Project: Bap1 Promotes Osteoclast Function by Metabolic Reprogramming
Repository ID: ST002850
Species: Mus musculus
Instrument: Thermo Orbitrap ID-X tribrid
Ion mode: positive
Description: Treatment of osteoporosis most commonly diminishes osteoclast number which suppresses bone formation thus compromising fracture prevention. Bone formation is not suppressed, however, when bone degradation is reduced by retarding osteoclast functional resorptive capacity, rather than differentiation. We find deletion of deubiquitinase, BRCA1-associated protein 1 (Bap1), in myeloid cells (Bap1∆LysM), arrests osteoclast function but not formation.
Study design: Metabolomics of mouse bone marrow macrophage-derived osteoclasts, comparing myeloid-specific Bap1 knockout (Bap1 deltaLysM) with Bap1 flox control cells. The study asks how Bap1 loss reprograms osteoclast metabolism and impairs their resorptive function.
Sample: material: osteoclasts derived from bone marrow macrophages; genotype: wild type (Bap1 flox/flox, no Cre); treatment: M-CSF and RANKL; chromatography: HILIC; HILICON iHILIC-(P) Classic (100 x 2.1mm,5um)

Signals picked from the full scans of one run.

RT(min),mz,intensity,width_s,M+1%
5.28,337.106,6.4e4,9,-
5.28,779.395,5.5e4,7,101
5.28,317.218,4.1e4,12,-
5.28,414.271,3.9e4,11,-
5.28,524.272,3.3e4,9,-
5.28,272.172,2.1e4,42,-
5.28,638.338,2.1e4,9,-
5.28,307.685,2.1e4,11,-
5.28,347.689,1.8e4,7,-
5.28,369.213,1.7e4,9,-
5.28,196.073,1.6e4,9,-
5.28,99.044,1.5e4,11,-
5.28,212.101,1.3e4,17,-
5.28,214.099,1.3e4,10,-
5.31,385.256,9.0e4,14,19
5.31,214.091,7.9e4,62,-
5.31,236.059,6.5e4,9,-
5.31,470.309,5.4e4,11,-
5.31,893.883,3.7e4,7,108
5.31,235.913,3.4e4,62,-
5.31,360.244,3.2e4,26,-
5.31,468.293,3.2e4,11,-
5.31,650.293,3.0e4,7,-
5.31,234.077,2.6e4,17,-
5.31,260.161,2.5e4,7,-
5.31,444.282,2.5e4,19,-
5.31,192.033,2.3e4,7,-
5.31,312.116,1.7e4,7,-
5.31,548.303,1.7e4,9,-
5.31,358.126,1.7e4,7,-
5.31,121.966,1.6e4,60,-
5.31,161.092,1.5e4,7,-
5.31,257.150,1.5e4,14,-
5.31,116.107,1.1e4,14,-
5.34,146.980,1.3e5,96,-
5.34,430.277,5.6e4,11,-
5.34,415.242,4.8e4,11,-
5.34,302.136,4.7e4,12,-
5.34,589.794,3.4e4,16,-
5.34,325.703,2.8e4,28,-
5.34,555.289,2.7e4,9,-
5.34,440.743,2.4e4,12,-
5.34,413.124,2.0e4,7,-
5.34,138.066,1.8e4,16,-
5.34,152.071,1.3e4,21,-
5.34,239.149,1.3e4,18,-
5.34,291.132,1.1e4,11,-
5.37,634.330,1.3e5,7,72
5.37,333.086,1.0e5,9,-
5.37,418.266,7.7e4,9,-
5.37,126.066,4.6e4,11,-
5.37,179.129,3.8e4,9,-
5.37,511.287,3.5e4,9,-
5.37,131.118,2.7e4,110,-
5.37,244.166,2.6e4,12,-
5.37,148.097,2.4e4,9,-
5.37,364.117,2.2e4,19,-
5.37,111.067,1.7e4,16,-
5.37,123.092,1.5e4,16,-
5.37,485.309,1.2e4,10,-
5.40,645.393,7.3e4,11,-
5.40,241.658,5.7e4,14,24
5.40,657.855,4.7e4,9,70
5.40,385.220,4.6e4,9,-
5.40,701.394,3.4e4,9,-
5.40,357.213,3.4e4,14,-
5.40,613.817,3.2e4,7,54
5.40,590.785,2.9e4,9,-
5.40,409.220,2.8e4,11,-
5.40,447.237,2.5e4,14,-
5.40,232.082,2.4e4,7,-
5.40,369.225,2.2e4,18,-
5.40,227.655,1.9e4,7,-
5.40,614.347,1.6e4,21,158
5.40,585.307,1.1e4,11,-
5.40,247.129,9.1e3,9,-
5.43,269.107,1.4e5,10,-
5.43,148.004,1.2e5,22,-
5.43,398.033,8.7e4,17,-
5.43,381.213,5.6e4,9,-
5.43,727.361,3.9e4,9,-
5.43,204.123,2.9e4,17,-
5.43,286.140,2.8e4,14,-
5.43,446.261,1.8e4,21,-
5.43,114.091,1.4e4,22,-
5.45,175.108,1.1e5,14,-
5.45,117.066,1.1e5,12,-
5.45,501.303,5.9e4,16,-
5.45,126.016,4.7e4,14,-
5.45,759.610,4.2e4,9,-
5.45,69.564,2.7e4,10,-
5.45,220.124,2.2e4,9,-
5.45,120.081,2.0e4,29,-
5.45,128.071,1.7e4,19,-
5.45,156.102,1.4e4,11,-
5.48,773.077,4.8e4,14,-
5.48,578.305,3.7e4,10,-
5.48,290.128,3.7e4,9,-
5.48,248.653,1.9e4,15,-
5.48,769.034,1.6e4,7,-
5.48,102.129,1.6e4,16,-
5.48,131.082,1.5e4,9,-
5.51,688.588,1.5e5,9,49
5.51,116.071,1.4e5,9,-
5.51,102.055,1.2e5,5,-
5.51,697.102,1.1e5,9,46
5.51,170.058,9.9e4,15,-
5.51,475.288,9.1e4,10,-
5.51,768.122,7.5e4,12,52
5.51,252.036,6.9e4,10,-
5.51,822.116,6.4e4,10,73
5.51,813.602,6.1e4,9,62
5.51,893.137,5.1e4,10,-
5.51,760.608,4.6e4,7,-
5.51,520.089,4.4e4,12,-
5.51,505.058,4.4e4,12,-
5.51,643.108,4.4e4,12,-
5.51,689.090,4.3e4,9,-
5.51,630.073,3.4e4,10,-
5.51,402.235,2.8e4,9,-
5.51,69.565,2.7e4,9,-
5.51,880.105,2.6e4,7,-
5.51,255.028,2.0e4,9,-
5.51,419.227,1.8e4,33,-
5.51,110.007,1.7e4,10,-
5.51,122.098,1.7e4,19,-
5.51,598.331,1.6e4,9,-
5.51,112.076,1.3e4,16,-
5.54,143.049,1.0e5,14,-
5.54,173.479,9.7e4,12,-
5.54,134.081,3.9e4,15,-
5.54,822.617,2.6e4,7,-
5.54,265.158,2.5e4,14,-
5.54,357.225,2.1e4,9,-
5.54,273.018,1.9e4,16,-
5.54,657.357,1.9e4,17,-
5.54,126.015,1.8e4,12,-
5.57,620.125,1.4e5,7,-
5.57,245.080,1.3e5,9,-
5.57,127.019,1.0e5,14,-
5.57,126.027,7.8e4,15,-
5.57,745.139,7.8e4,7,-
5.57,523.048,7.2e4,17,-
5.57,504.285,6.9e4,12,54
5.57,648.063,4.4e4,14,-
5.57,697.603,3.9e4,9,-
5.57,387.089,3.9e4,14,-
5.57,390.108,2.7e4,12,-
5.57,262.122,2.6e4,12,-
5.57,318.166,1.5e4,14,-
5.57,126.041,1.1e4,12,-
5.60,168.077,1.5e5,10,-
5.60,126.026,1.4e5,7,-
5.60,616.330,1.2e5,10,27
5.60,347.229,1.2e5,14,19
5.60,214.130,8.9e4,10,-
5.60,428.262,6.4e4,14,-
5.60,627.323,4.7e4,10,39
5.60,306.690,3.6e4,9,-
5.60,442.277,2.9e4,19,-
5.60,782.569,2.1e4,17,-
5.60,167.048,2.0e4,14,-
5.60,228.098,1.3e4,10,-
5.60,560.341,1.2e4,17,-
5.63,359.204,1.5e5,10,-
5.63,848.129,9.1e4,7,-
5.63,129.066,7.5e4,9,-
5.63,602.351,6.7e4,10,-
5.63,384.150,3.3e4,14,-
5.63,322.187,3.2e4,9,-
5.63,234.650,2.2e4,17,-
5.63,134.071,1.8e4,19,-
5.63,111.067,1.4e4,14,-
5.63,115.075,1.0e4,12,-
5.65,473.085,1.3e5,7,-
5.65,288.203,1.0e5,12,15
5.65,115.087,6.5e4,21,-
5.65,457.756,5.1e4,12,51
5.65,541.148,2.8e4,9,-
5.65,374.067,2.7e4,9,-
5.65,351.201,2.3e4,9,-
5.65,186.124,2.3e4,7,-
5.65,620.082,2.0e4,9,-
5.65,517.120,1.6e4,7,-
5.65,111.080,1.4e4,33,-
5.65,222.097,1.3e4,9,-
5.65,136.076,1.2e4,15,-
5.65,418.230,1.0e4,9,-
5.65,468.293,9.9e3,10,-
5.65,274.092,9.1e3,10,-
5.68,402.271,1.0e5,9,22
5.68,260.197,9.7e4,10,13
5.68,213.098,9.0e4,10,-
5.68,820.148,8.0e4,9,31
5.68,709.368,7.9e4,9,156
5.68,229.118,7.2e4,15,-
5.68,374.240,6.3e4,12,-
5.68,331.209,5.5e4,12,-
5.68,378.224,5.2e4,10,-
5.68,285.168,4.9e4,9,-
5.68,378.726,4.3e4,7,-
5.68,343.198,4.2e4,9,-
5.68,495.067,4.2e4,10,-
5.68,285.671,3.8e4,7,-
5.68,251.070,3.5e4,10,-
5.68,87.018,3.4e4,10,-
5.68,87.017,3.3e4,10,-
5.68,90.091,3.2e4,48,-
5.68,637.136,3.1e4,7,-
5.68,377.196,2.6e4,9,-
5.68,119.035,2.2e4,7,-
5.68,230.140,1.9e4,16,-
5.68,452.044,1.8e4,10,-
5.68,226.180,1.6e4,12,-
5.68,298.097,1.4e4,12,-
5.68,174.087,1.1e4,10,-
5.68,91.054,9.6e3,15,-
5.71,416.262,1.2e5,14,-
5.71,402.246,6.8e4,14,-
5.71,804.943,6.3e4,9,-
5.71,804.441,3.7e4,9,-
5.71,389.104,3.6e4,9,-
5.71,478.243,3.3e4,10,-
5.71,215.175,1.9e4,10,-
5.71,460.251,1.1e4,9,-
5.71,143.118,1.0e4,10,-
5.74,156.077,1.5e5,9,-
5.74,389.214,8.0e4,9,-
5.74,348.058,7.9e4,12,-
5.74,378.177,7.0e4,7,-
5.74,122.081,6.1e4,10,-
5.74,288.167,5.8e4,9,-
5.74,403.230,3.5e4,12,-
5.74,385.129,3.4e4,9,-
5.74,655.352,2.6e4,7,-
5.74,361.208,2.5e4,10,-
5.74,235.913,2.4e4,12,-
5.74,679.388,2.0e4,7,-
5.74,112.087,2.0e4,31,-
5.74,195.123,1.5e4,17,-
5.74,152.071,1.5e4,12,-
5.77,450.233,7.9e4,9,-
5.77,371.240,7.8e4,14,20
5.77,250.153,5.3e4,7,-
5.77,86.060,5.2e4,9,-
5.77,278.081,4.3e4,9,-
5.77,648.383,3.2e4,10,-
5.77,499.299,2.4e4,9,-
5.77,472.288,2.0e4,9,-
5.77,121.966,1.7e4,17,-
5.77,107.060,1.5e4,9,-
5.77,349.190,1.4e4,7,-
5.77,154.123,8.6e3,12,-
5.80,317.218,1.7e5,9,-
5.80,260.160,9.9e4,7,-
5.80,257.161,8.5e4,7,-
5.80,191.103,4.1e4,7,-
5.80,513.314,3.8e4,10,-
5.80,335.188,2.7e4,7,-
5.80,428.287,1.6e4,7,-
5.83,330.073,1.2e5,9,-
5.83,309.089,5.3e4,12,-
5.83,138.066,4.3e4,7,-
5.86,615.175,1.6e5,7,-
5.86,132.067,1.4e5,14,-
5.86,179.048,9.0e4,12,-
5.86,233.059,3.2e4,7,-
5.88,93.045,5.3e4,9,-
5.91,132.085,1.6e5,12,-
5.91,132.069,1.0e5,16,-
5.91,132.089,8.9e4,12,-
5.91,565.195,7.4e4,12,-
5.91,115.050,7.3e4,14,-
5.91,131.624,5.3e4,12,-
5.91,132.532,5.0e4,12,-
5.94,259.107,1.3e5,9,-
5.94,264.145,9.9e4,9,-
5.94,283.110,7.0e4,7,-
5.94,361.219,5.3e4,14,-
5.94,87.079,4.3e4,12,-
5.97,184.073,1.6e5,9,-
5.97,646.282,1.5e5,7,-
5.97,523.198,9.4e4,9,-
5.97,262.103,8.8e4,7,-
5.97,361.087,8.8e4,10,-
5.97,112.023,8.0e4,9,-
5.97,635.101,6.3e4,10,-
5.97,154.059,5.6e4,10,-
6.00,130.159,1.7e5,14,-
6.00,92.016,1.1e5,9,-
6.00,487.299,1.0e5,10,-
6.00,560.340,6.3e4,10,-
6.00,83.060,5.9e4,50,-
6.00,276.192,4.2e4,9,-
6.03,343.165,6.1e4,19,-
6.06,185.165,1.1e5,17,-
6.06,604.385,8.6e4,9,38
6.06,282.120,8.0e4,12,-
6.06,310.176,3.1e4,11,-
6.09,249.108,1.1e5,9,-
6.09,336.087,5.8e4,11,-
6.09,408.222,3.7e4,11,-
6.12,74.024,1.3e5,11,-
6.12,285.671,1.0e5,11,28
6.12,87.055,8.7e4,11,-
6.12,217.129,7.1e4,11,-
6.12,116.071,7.1e4,7,-
6.12,411.246,5.3e4,12,-
6.12,570.337,4.7e4,7,-
6.12,276.169,3.6e4,11,-
6.12,485.283,3.4e4,7,-
6.12,245.113,3.4e4,9,-
6.12,432.257,3.2e4,14,-
6.12,487.288,2.1e4,16,-
6.12,426.246,1.3e4,11,-
6.14,147.080,1.2e5,9,-
6.14,73.791,9.6e4,7,-
6.14,73.790,9.4e4,7,-
6.14,686.098,8.6e4,9,-
6.14,148.073,8.2e4,7,-
6.14,150.112,7.9e4,11,-
6.14,411.224,5.7e4,11,-
6.14,282.064,4.9e4,11,-
6.14,561.778,4.5e4,5,-
6.14,776.415,3.6e4,19,-
6.14,242.077,2.9e4,7,-
6.14,199.180,2.9e4,7,-
6.14,300.203,2.6e4,13,-
6.14,293.145,2.5e4,9,-
6.14,358.164,1.8e4,7,-
6.14,169.058,1.5e4,9,-
6.17,627.357,1.6e5,11,26
6.17,314.182,1.5e5,9,-
6.17,454.277,6.0e4,11,-
6.17,219.097,5.8e4,11,-
6.17,227.642,5.8e4,9,-
6.17,130.053,5.3e4,9,-
6.17,473.120,4.4e4,7,-
6.17,130.054,3.4e4,7,-
6.17,246.145,3.1e4,7,-
6.17,162.076,2.9e4,9,-
6.17,331.209,2.8e4,9,-
6.17,616.367,2.4e4,11,-
6.20,569.314,1.6e5,11,54
6.20,357.225,1.3e5,11,20
6.20,306.130,1.1e5,9,-
6.20,609.328,5.4e4,9,59
6.20,391.201,4.3e4,11,-
6.20,72.081,3.4e4,13,-
6.20,360.150,3.4e4,9,-
6.20,670.388,3.1e4,7,-
6.20,189.123,3.1e4,7,-
6.20,293.159,2.6e4,7,-
6.20,147.081,2.3e4,9,-
6.20,365.105,2.2e4,9,-
6.20,93.045,2.1e4,12,-
6.20,427.140,2.0e4,9,-
6.20,167.082,1.7e4,85,-
6.20,138.066,1.7e4,68,-
6.23,90.091,1.7e5,11,-
6.23,367.150,1.1e5,9,-
6.23,156.042,5.7e4,11,-
6.23,414.246,5.1e4,11,-
6.23,289.187,2.0e4,13,-
6.26,168.044,1.2e5,11,-
6.26,373.220,4.9e4,13,-
6.26,72.044,4.7e4,14,-
6.26,714.389,3.8e4,11,-
6.26,69.033,2.9e4,9,-
6.26,315.203,2.5e4,11,-
6.26,637.365,2.5e4,13,61
6.26,235.093,2.1e4,14,-
6.26,274.103,1.6e4,13,-
6.26,588.335,1.4e4,9,-
6.29,405.209,1.6e5,13,22
6.29,552.776,9.5e4,9,49
6.29,286.158,7.7e4,11,-
6.29,194.085,6.3e4,29,-
6.29,345.213,4.9e4,13,-
6.29,117.066,4.6e4,14,-
6.29,386.240,4.5e4,13,33
6.29,416.251,4.0e4,13,-
6.29,404.250,3.8e4,11,-
6.29,173.021,2.9e4,7,-
6.29,357.698,2.4e4,11,-
6.29,643.316,2.2e4,9,-
6.29,699.794,1.5e4,7,-
6.29,396.223,1.2e4,11,-
6.29,128.071,9.7e3,44,-
6.32,367.139,1.2e5,11,-
6.32,414.091,1.1e5,7,-
6.32,508.109,8.8e4,11,-
6.32,184.070,8.2e4,9,-
6.32,728.364,8.0e4,9,107
6.32,184.078,7.7e4,11,-
6.32,360.224,6.4e4,11,-
6.32,206.055,5.5e4,16,-
6.32,112.051,4.7e4,11,-
6.32,184.081,3.2e4,9,-
6.32,185.070,3.0e4,11,-
